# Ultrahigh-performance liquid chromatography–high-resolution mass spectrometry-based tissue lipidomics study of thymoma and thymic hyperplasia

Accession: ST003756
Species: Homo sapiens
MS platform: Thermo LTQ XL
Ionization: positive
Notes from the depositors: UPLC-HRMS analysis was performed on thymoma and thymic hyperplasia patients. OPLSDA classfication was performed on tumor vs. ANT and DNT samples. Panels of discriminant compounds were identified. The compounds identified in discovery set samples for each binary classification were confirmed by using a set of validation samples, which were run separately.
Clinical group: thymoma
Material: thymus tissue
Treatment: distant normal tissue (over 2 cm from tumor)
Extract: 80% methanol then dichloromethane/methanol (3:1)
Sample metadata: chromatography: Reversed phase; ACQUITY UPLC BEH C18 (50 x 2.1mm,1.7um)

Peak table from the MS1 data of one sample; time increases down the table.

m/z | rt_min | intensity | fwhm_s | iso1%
530.157 | 0.85 | 1.0e4 | 6 | -
429.241 | 0.85 | 1.0e4 | 7 | -
418.387 | 0.85 | 1.0e4 | 5 | -
125.825 | 0.85 | 9.2e3 | 4 | -
1089.675 | 0.85 | 7.8e3 | 5 | -
130.672 | 0.85 | 7.5e3 | 4 | -
374.362 | 0.86 | 6.5e4 | 5 | 12
544.319 | 0.86 | 5.8e4 | 6 | -
503.309 | 0.86 | 3.6e4 | 9 | -
1048.635 | 0.86 | 2.3e4 | 7 | -
298.346 | 0.86 | 2.1e4 | 4 | -
342.372 | 0.86 | 1.5e4 | 5 | -
546.395 | 0.86 | 1.5e4 | 5 | -
390.320 | 0.86 | 1.4e4 | 5 | -
284.330 | 0.86 | 1.3e4 | 5 | -
484.274 | 0.86 | 1.1e4 | 5 | -
308.279 | 0.86 | 1.0e4 | 9 | -
572.254 | 0.88 | 4.5e4 | 5 | 21
979.574 | 0.88 | 4.3e4 | 5 | 55
298.274 | 0.88 | 4.1e4 | 8 | 15
432.293 | 0.88 | 3.1e4 | 5 | -
558.293 | 0.88 | 1.9e4 | 5 | -
548.298 | 0.88 | 1.4e4 | 7 | 35
776.570 | 0.88 | 1.2e4 | 5 | -
458.346 | 0.88 | 1.0e4 | 4 | -
513.461 | 0.88 | 8.2e3 | 5 | -
1007.607 | 0.88 | 7.8e3 | 8 | -
132.078 | 0.88 | 6.1e3 | 5 | -
361.253 | 0.88 | 5.8e3 | 10 | -
1055.604 | 0.89 | 3.1e4 | 5 | 55
508.337 | 0.89 | 2.5e4 | 6 | 29
688.517 | 0.89 | 2.5e4 | 6 | 42
732.544 | 0.89 | 2.5e4 | 5 | -
477.351 | 0.89 | 2.4e4 | 5 | -
1006.587 | 0.89 | 2.2e4 | 6 | -
550.287 | 0.89 | 1.8e4 | 6 | -
414.320 | 0.89 | 1.2e4 | 4 | -
544.262 | 0.89 | 1.1e4 | 7 | -
566.262 | 0.89 | 1.0e4 | 5 | -
470.250 | 0.89 | 8.3e3 | 4 | -
574.311 | 0.89 | 7.7e3 | 4 | -
241.457 | 0.89 | 7.2e3 | 8 | -
466.140 | 0.89 | 6.1e3 | 4 | -
450.356 | 0.89 | 5.9e3 | 7 | -
997.621 | 0.91 | 5.5e4 | 5 | 47
508.186 | 0.91 | 5.3e4 | 5 | 28
286.310 | 0.91 | 4.3e4 | 6 | 21
644.491 | 0.91 | 3.2e4 | 5 | 37
600.465 | 0.91 | 3.1e4 | 5 | 35
370.294 | 0.91 | 1.4e4 | 5 | -
408.286 | 0.91 | 1.4e4 | 5 | -
100.075 | 0.91 | 1.2e4 | 8 | -
501.086 | 0.91 | 8.3e3 | 4 | -
618.124 | 0.91 | 7.3e3 | 7 | -
550.443 | 0.91 | 6.6e3 | 5 | -
556.439 | 0.92 | 4.2e4 | 5 | 33
1031.608 | 0.92 | 4.0e4 | 5 | 51
1023.639 | 0.92 | 3.4e4 | 6 | 46
412.377 | 0.92 | 2.5e4 | 5 | -
198.698 | 0.92 | 1.7e4 | 5 | -
392.292 | 0.92 | 1.2e4 | 4 | -
1049.656 | 0.92 | 1.0e4 | 6 | -
371.362 | 0.92 | 8.1e3 | 5 | -
314.305 | 0.92 | 7.6e3 | 5 | -
512.414 | 0.94 | 4.9e4 | 5 | -
1023.632 | 0.94 | 3.1e4 | 10 | 50
496.294 | 0.94 | 2.6e4 | 5 | -
1057.623 | 0.94 | 2.3e4 | 6 | 53
478.326 | 0.94 | 1.9e4 | 6 | 43
444.366 | 0.94 | 1.7e4 | 5 | -
357.347 | 0.94 | 1.3e4 | 5 | -
326.305 | 0.94 | 1.1e4 | 7 | -
506.357 | 0.94 | 9.4e3 | 5 | -
312.325 | 0.94 | 8.8e3 | 7 | -
1039.670 | 0.94 | 8.4e3 | 9 | -
910.541 | 0.94 | 6.0e3 | 7 | -
353.351 | 0.94 | 5.6e3 | 5 | -
468.388 | 0.95 | 5.1e4 | 5 | 23
1059.637 | 0.95 | 4.1e4 | 5 | 69
552.304 | 0.95 | 2.5e4 | 5 | 26
478.318 | 0.95 | 1.1e4 | 5 | -
344.351 | 0.95 | 9.6e3 | 7 | -
452.372 | 0.95 | 9.6e3 | 5 | -
390.275 | 0.95 | 7.7e3 | 6 | -
1000.642 | 0.95 | 7.7e3 | 4 | -
658.509 | 0.95 | 5.9e3 | 5 | -
654.331 | 0.95 | 5.8e3 | 7 | -
315.372 | 0.95 | 5.8e3 | 8 | -
132.582 | 0.95 | 5.6e3 | 5 | -
1017.683 | 0.97 | 8.3e4 | 5 | 40
534.293 | 0.97 | 6.4e4 | 6 | 25
1051.669 | 0.97 | 3.9e4 | 5 | 57
560.309 | 0.97 | 2.2e4 | 5 | -
124.086 | 0.97 | 2.2e4 | 7 | -
949.622 | 0.97 | 1.9e4 | 5 | -
1043.698 | 0.97 | 1.6e4 | 5 | 66
600.285 | 0.97 | 1.6e4 | 6 | -
1015.627 | 0.97 | 1.5e4 | 5 | 58
983.606 | 0.97 | 1.4e4 | 5 | 48
429.255 | 0.97 | 1.1e4 | 8 | -
794.785 | 0.97 | 1.0e4 | 5 | -
614.481 | 0.97 | 9.2e3 | 5 | -
568.278 | 0.97 | 9.2e3 | 4 | -
598.384 | 0.97 | 7.1e3 | 6 | -
124.337 | 0.97 | 6.2e3 | 5 | -
311.304 | 0.97 | 6.1e3 | 6 | -
975.638 | 0.99 | 7.6e4 | 5 | 49
1009.622 | 0.99 | 4.9e4 | 5 | 70
424.362 | 0.99 | 3.7e4 | 5 | -
273.493 | 0.99 | 1.5e4 | 16 | -
1041.642 | 0.99 | 1.4e4 | 4 | -
566.301 | 0.99 | 1.3e4 | 6 | -
981.590 | 0.99 | 1.2e4 | 7 | -
130.590 | 0.99 | 9.8e3 | 6 | -
620.390 | 0.99 | 8.9e3 | 5 | -
965.817 | 0.99 | 8.3e3 | 8 | -
933.590 | 0.99 | 8.2e3 | 4 | -
646.404 | 0.99 | 8.2e3 | 6 | -
570.457 | 0.99 | 7.7e3 | 6 | -
196.732 | 0.99 | 6.4e3 | 15 | -
534.449 | 1.00 | 4.6e4 | 6 | 26
1001.653 | 1.00 | 3.0e4 | 5 | 48
959.607 | 1.00 | 2.9e4 | 6 | 54
384.346 | 1.00 | 2.7e4 | 20 | 24
380.336 | 1.00 | 2.6e4 | 6 | 24
597.517 | 1.00 | 2.0e4 | 5 | -
550.269 | 1.00 | 1.3e4 | 5 | -
497.367 | 1.00 | 1.3e4 | 7 | -
526.428 | 1.00 | 1.2e4 | 6 | -
530.349 | 1.00 | 1.0e4 | 8 | -
468.344 | 1.00 | 9.8e3 | 5 | -
594.373 | 1.00 | 9.1e3 | 8 | -
666.431 | 1.00 | 8.9e3 | 5 | -
358.294 | 1.00 | 8.9e3 | 9 | -
278.247 | 1.00 | 7.5e3 | 7 | -
352.295 | 1.00 | 7.1e3 | 5 | -
198.703 | 1.00 | 6.9e3 | 10 | -
660.419 | 1.00 | 6.9e3 | 6 | -
374.301 | 1.00 | 6.8e3 | 7 | -
622.405 | 1.00 | 6.5e3 | 6 | -
414.356 | 1.00 | 5.6e3 | 5 | -
556.337 | 1.02 | 3.1e4 | 6 | 23
409.341 | 1.02 | 1.9e4 | 6 | -
482.403 | 1.02 | 1.9e4 | 6 | 22
312.362 | 1.02 | 1.7e4 | 5 | -
642.574 | 1.02 | 1.5e4 | 4 | -
369.310 | 1.02 | 8.6e3 | 6 | -
364.341 | 1.02 | 7.7e3 | 5 | -
229.199 | 1.02 | 7.6e3 | 8 | -
423.320 | 1.02 | 6.8e3 | 5 | -
636.421 | 1.02 | 6.4e3 | 7 | -
326.377 | 1.03 | 6.5e4 | 6 | 12
402.393 | 1.03 | 6.0e4 | 6 | 20
244.190 | 1.03 | 2.8e4 | 7 | -
336.310 | 1.03 | 2.6e4 | 6 | -
128.070 | 1.03 | 7.6e3 | 11 | -
488.393 | 1.03 | 7.0e3 | 15 | -
328.320 | 1.03 | 6.7e3 | 4 | -
480.341 | 1.05 | 3.3e4 | 7 | 26
384.309 | 1.05 | 1.8e4 | 6 | -
438.377 | 1.05 | 1.5e4 | 7 | -
650.436 | 1.05 | 1.4e4 | 8 | 34
292.284 | 1.05 | 1.3e4 | 5 | -
804.600 | 1.05 | 1.0e4 | 5 | -
268.227 | 1.05 | 7.5e3 | 6 | -
310.273 | 1.05 | 6.8e3 | 6 | -
200.164 | 1.06 | 3.0e4 | 6 | -
284.221 | 1.06 | 2.2e4 | 6 | -
216.159 | 1.06 | 2.1e4 | 6 | -
394.351 | 1.06 | 1.9e4 | 5 | -
103.111 | 1.06 | 1.8e4 | 16 | -
574.384 | 1.06 | 1.6e4 | 7 | 28
760.574 | 1.06 | 7.3e3 | 6 | -
297.290 | 1.08 | 7.4e4 | 5 | 14
618.358 | 1.08 | 4.2e4 | 6 | 27
601.332 | 1.08 | 3.9e4 | 6 | 26
583.321 | 1.08 | 2.5e4 | 6 | 36
392.286 | 1.08 | 1.4e4 | 14 | -
716.548 | 1.08 | 1.4e4 | 6 | -
350.325 | 1.08 | 1.1e4 | 7 | -
238.216 | 1.08 | 9.2e3 | 5 | -
755.528 | 1.08 | 7.2e3 | 5 | -
536.368 | 1.08 | 6.8e3 | 8 | -
541.491 | 1.08 | 6.8e3 | 3 | -
456.288 | 1.08 | 6.5e3 | 4 | -
532.338 | 1.10 | 8.2e4 | 7 | 24
232.173 | 1.10 | 4.7e4 | 5 | -
314.341 | 1.10 | 2.6e4 | 5 | 17
325.321 | 1.10 | 2.4e4 | 8 | 20
460.413 | 1.10 | 9.2e3 | 5 | -
711.500 | 1.10 | 7.0e3 | 6 | -
733.515 | 1.10 | 5.7e3 | 6 | 92
438.296 | 1.11 | 4.5e4 | 6 | 14
600.399 | 1.11 | 1.7e4 | 7 | 35
672.523 | 1.11 | 1.2e4 | 6 | -
422.267 | 1.11 | 1.1e4 | 5 | -
546.397 | 1.11 | 7.7e3 | 6 | -
454.387 | 1.13 | 2.4e4 | 6 | 24
116.143 | 1.13 | 2.1e4 | 13 | -
250.956 | 1.13 | 2.0e4 | 12 | -
336.325 | 1.13 | 1.9e4 | 6 | -
628.496 | 1.13 | 1.5e4 | 6 | 33
556.395 | 1.13 | 1.1e4 | 6 | 46
667.477 | 1.13 | 8.9e3 | 5 | 68
376.317 | 1.13 | 8.5e3 | 6 | -
516.424 | 1.13 | 6.8e3 | 13 | -
558.353 | 1.15 | 7.4e4 | 5 | 19
145.169 | 1.15 | 5.8e4 | 11 | -
311.013 | 1.15 | 4.8e4 | 13 | 5
436.341 | 1.15 | 4.6e4 | 11 | 17
113.107 | 1.15 | 4.2e4 | 14 | -
115.122 | 1.15 | 3.9e4 | 11 | -
429.403 | 1.15 | 2.1e4 | 17 | -
584.470 | 1.15 | 1.9e4 | 6 | 24
139.122 | 1.15 | 1.3e4 | 5 | -
440.311 | 1.15 | 1.2e4 | 5 | -
876.585 | 1.15 | 1.2e4 | 5 | 55
328.295 | 1.15 | 9.5e3 | 5 | -
417.367 | 1.15 | 9.1e3 | 6 | -
504.298 | 1.15 | 8.0e3 | 8 | -
898.599 | 1.15 | 7.4e3 | 5 | 106
427.424 | 1.15 | 7.2e3 | 6 | -
182.103 | 1.15 | 6.7e3 | 12 | -
689.488 | 1.15 | 6.5e3 | 5 | 83
645.463 | 1.15 | 6.3e3 | 5 | -
270.315 | 1.15 | 5.9e3 | 6 | -
117.138 | 1.16 | 3.5e4 | 13 | -
130.158 | 1.16 | 2.6e4 | 12 | -
399.368 | 1.16 | 1.4e4 | 4 | -
540.444 | 1.16 | 1.2e4 | 6 | -
103.122 | 1.16 | 9.7e3 | 11 | -
385.377 | 1.16 | 8.4e3 | 4 | -
568.424 | 1.16 | 8.2e3 | 4 | -
324.216 | 1.16 | 7.4e3 | 17 | -
854.583 | 1.16 | 7.0e3 | 6 | 105
256.227 | 1.18 | 6.6e4 | 9 | -
354.311 | 1.18 | 4.7e4 | 6 | 12
422.346 | 1.18 | 8.7e3 | 6 | -
854.571 | 1.18 | 7.5e3 | 7 | 97
459.414 | 1.20 | 3.0e4 | 5 | -
464.320 | 1.20 | 8.9e3 | 6 | 27
496.418 | 1.20 | 8.2e3 | 9 | 35
283.274 | 1.20 | 5.9e3 | 5 | -
131.085 | 1.21 | 3.1e4 | 11 | -
209.177 | 1.21 | 3.0e4 | 11 | -
109.100 | 1.21 | 1.5e4 | 12 | -
524.401 | 1.21 | 8.9e3 | 9 | -
432.245 | 1.21 | 7.4e3 | 4 | -
107.847 | 1.21 | 6.1e3 | 5 | -
246.195 | 1.21 | 5.9e3 | 8 | -
107.085 | 1.23 | 3.9e4 | 6 | -
149.132 | 1.23 | 3.1e4 | 6 | -
208.169 | 1.23 | 2.4e4 | 11 | -
448.183 | 1.23 | 1.6e4 | 6 | -
147.116 | 1.23 | 1.3e4 | 12 | -
244.199 | 1.23 | 1.2e4 | 11 | -
198.698 | 1.23 | 1.0e4 | 5 | -
525.388 | 1.23 | 7.7e3 | 6 | -
444.377 | 1.23 | 7.1e3 | 8 | -
832.569 | 1.23 | 6.8e3 | 11 | -
273.290 | 1.23 | 6.5e3 | 4 | -
244.172 | 1.23 | 6.3e3 | 11 | -
127.075 | 1.23 | 6.2e3 | 6 | -
125.095 | 1.23 | 5.7e3 | 7 | -
550.384 | 1.24 | 6.7e4 | 7 | 18
1047.731 | 1.24 | 3.5e4 | 5 | 71
244.184 | 1.24 | 2.1e4 | 4 | -
244.185 | 1.24 | 1.8e4 | 12 | -
196.812 | 1.24 | 1.5e4 | 14 | -
909.689 | 1.24 | 1.1e4 | 4 | 39
368.314 | 1.24 | 1.1e4 | 6 | -
371.100 | 1.24 | 1.0e4 | 6 | -
452.392 | 1.24 | 9.8e3 | 10 | -
105.069 | 1.24 | 9.0e3 | 7 | -
408.294 | 1.24 | 8.1e3 | 5 | -
594.331 | 1.24 | 7.9e3 | 5 | -
428.409 | 1.24 | 7.4e3 | 6 | -
131.094 | 1.24 | 7.2e3 | 6 | -
794.781 | 1.24 | 6.6e3 | 12 | -
810.545 | 1.24 | 6.6e3 | 6 | 74
272.222 | 1.26 | 5.8e4 | 5 | 7
508.338 | 1.26 | 3.7e4 | 9 | 23
327.336 | 1.26 | 2.4e4 | 6 | 22
458.303 | 1.26 | 1.4e4 | 5 | 33
228.213 | 1.26 | 1.0e4 | 10 | -
408.366 | 1.26 | 9.1e3 | 6 | -
1025.652 | 1.26 | 8.7e3 | 6 | -
623.526 | 1.26 | 7.2e3 | 7 | -
366.230 | 1.26 | 5.9e3 | 6 | -
198.696 | 1.28 | 8.4e3 | 11 | -
257.230 | 1.28 | 5.9e3 | 10 | -
304.261 | 1.29 | 8.2e4 | 6 | 12
917.781 | 1.29 | 2.3e4 | 6 | 59
585.530 | 1.29 | 1.4e4 | 6 | 37
1005.684 | 1.29 | 1.4e4 | 7 | 78
408.322 | 1.29 | 1.0e4 | 8 | -
453.165 | 1.29 | 7.9e3 | 8 | -
963.636 | 1.31 | 1.2e4 | 5 | 48
534.352 | 1.31 | 1.0e4 | 8 | -
105.042 | 1.31 | 7.4e3 | 6 | -
133.101 | 1.31 | 6.1e3 | 10 | -
164.151 | 1.31 | 5.7e3 | 10 | -
667.596 | 1.32 | 8.0e4 | 10 | 29
691.527 | 1.32 | 4.3e4 | 6 | 33
198.185 | 1.32 | 3.2e4 | 6 | -
348.310 | 1.32 | 3.2e4 | 5 | 18
181.158 | 1.32 | 3.1e4 | 6 | -
353.265 | 1.32 | 2.3e4 | 5 | -
707.500 | 1.32 | 2.0e4 | 6 | 48
250.177 | 1.32 | 2.0e4 | 5 | -
211.169 | 1.32 | 1.6e4 | 6 | -
193.158 | 1.32 | 1.4e4 | 6 | -
362.302 | 1.32 | 1.3e4 | 5 | -
966.787 | 1.32 | 1.2e4 | 5 | 82
221.175 | 1.32 | 1.2e4 | 4 | -
111.080 | 1.32 | 1.2e4 | 11 | -
266.172 | 1.32 | 1.1e4 | 5 | -
230.202 | 1.32 | 1.0e4 | 4 | -
445.372 | 1.32 | 1.0e4 | 11 | -
809.598 | 1.32 | 1.0e4 | 6 | -
228.208 | 1.32 | 8.9e3 | 11 | -
690.529 | 1.32 | 8.6e3 | 5 | -
249.169 | 1.32 | 8.5e3 | 4 | -
214.180 | 1.32 | 8.0e3 | 13 | -
634.534 | 1.32 | 8.0e3 | 5 | -
689.577 | 1.32 | 7.7e3 | 8 | -
706.503 | 1.32 | 6.8e3 | 5 | -
612.553 | 1.32 | 6.4e3 | 6 | -
867.640 | 1.32 | 6.2e3 | 4 | -
576.398 | 1.32 | 6.1e3 | 6 | -
685.516 | 1.34 | 2.4e4 | 7 | 47
682.516 | 1.34 | 2.0e4 | 7 | 34
686.571 | 1.34 | 1.7e4 | 6 | 34
403.352 | 1.34 | 1.4e4 | 6 | -
729.578 | 1.34 | 8.3e3 | 4 | -
220.167 | 1.34 | 6.6e3 | 4 | -
313.273 | 1.34 | 5.8e3 | 6 | -
401.247 | 1.36 | 3.0e4 | 8 | 21
370.276 | 1.36 | 1.5e4 | 7 | 25
461.303 | 1.36 | 1.5e4 | 8 | 16
196.808 | 1.36 | 1.3e4 | 11 | -
175.148 | 1.36 | 7.3e3 | 12 | -
431.403 | 1.36 | 6.2e3 | 6 | -
714.601 | 1.37 | 1.2e4 | 6 | 51
431.414 | 1.37 | 6.3e3 | 6 | -
857.595 | 1.39 | 8.0e3 | 6 | 85
151.096 | 1.39 | 6.2e3 | 5 | -
563.067 | 1.41 | 7.5e3 | 5 | 52
519.368 | 1.41 | 6.4e3 | 5 | -
835.582 | 1.42 | 5.9e3 | 8 | 153
813.570 | 1.44 | 9.0e3 | 6 | 95
656.224 | 1.46 | 4.1e4 | 6 | 38
162.112 | 1.46 | 2.1e4 | 17 | -
558.434 | 1.46 | 1.4e4 | 6 | 41
426.465 | 1.48 | 1.1e4 | 7 | -
791.556 | 1.48 | 1.0e4 | 8 | 102
538.384 | 1.48 | 6.0e3 | 9 | 28
747.530 | 1.50 | 1.6e4 | 8 | 76
769.543 | 1.50 | 1.3e4 | 9 | 72
466.327 | 1.51 | 1.6e4 | 7 | 16
113.107 | 1.55 | 5.8e4 | 22 | -
725.518 | 1.55 | 1.6e4 | 8 | 70
456.402 | 1.55 | 1.0e4 | 9 | 23
384.934 | 1.55 | 5.9e3 | 20 | -
174.160 | 1.57 | 7.8e4 | 37 | -
130.158 | 1.57 | 3.2e4 | 37 | -
445.398 | 1.57 | 6.2e3 | 8 | -
703.504 | 1.59 | 1.6e4 | 7 | 75
324.216 | 1.61 | 2.1e4 | 19 | -
681.491 | 1.61 | 1.3e4 | 9 | 86
111.091 | 1.62 | 4.5e4 | 30 | -
145.169 | 1.64 | 7.1e4 | 67 | -
240.180 | 1.66 | 6.7e3 | 18 | -
659.479 | 1.68 | 1.7e4 | 8 | 60
256.227 | 1.70 | 3.6e4 | 7 | 10
272.222 | 1.70 | 2.4e4 | 7 | -
637.466 | 1.72 | 1.2e4 | 8 | 79
615.453 | 1.74 | 9.2e3 | 9 | 100
167.012 | 1.76 | 3.2e4 | 140 | -
447.324 | 1.76 | 2.0e4 | 6 | 17
355.331 | 1.76 | 9.9e3 | 6 | -
567.581 | 1.78 | 8.2e4 | 6 | 22
186.043 | 1.78 | 2.7e4 | 119 | -
387.267 | 1.78 | 6.4e3 | 7 | -
461.189 | 1.78 | 6.2e3 | 8 | -
301.321 | 1.80 | 1.2e4 | 7 | -
283.274 | 1.82 | 2.8e4 | 7 | 9
552.400 | 1.82 | 1.3e4 | 8 | 19
578.415 | 1.82 | 6.1e3 | 8 | 27
327.336 | 1.83 | 3.6e4 | 6 | 16
355.367 | 1.83 | 2.1e4 | 9 | 17
473.339 | 1.83 | 5.6e3 | 8 | 36
571.426 | 1.85 | 9.6e3 | 9 | 51
428.408 | 1.85 | 6.3e3 | 7 | -
522.202 | 1.87 | 1.9e4 | 7 | 23
256.227 | 1.89 | 2.9e4 | 7 | -
549.413 | 1.89 | 7.9e3 | 8 | 65
272.222 | 1.91 | 4.2e4 | 8 | 9
645.626 | 1.95 | 6.2e3 | 8 | 41
336.325 | 1.97 | 2.9e4 | 7 | 12
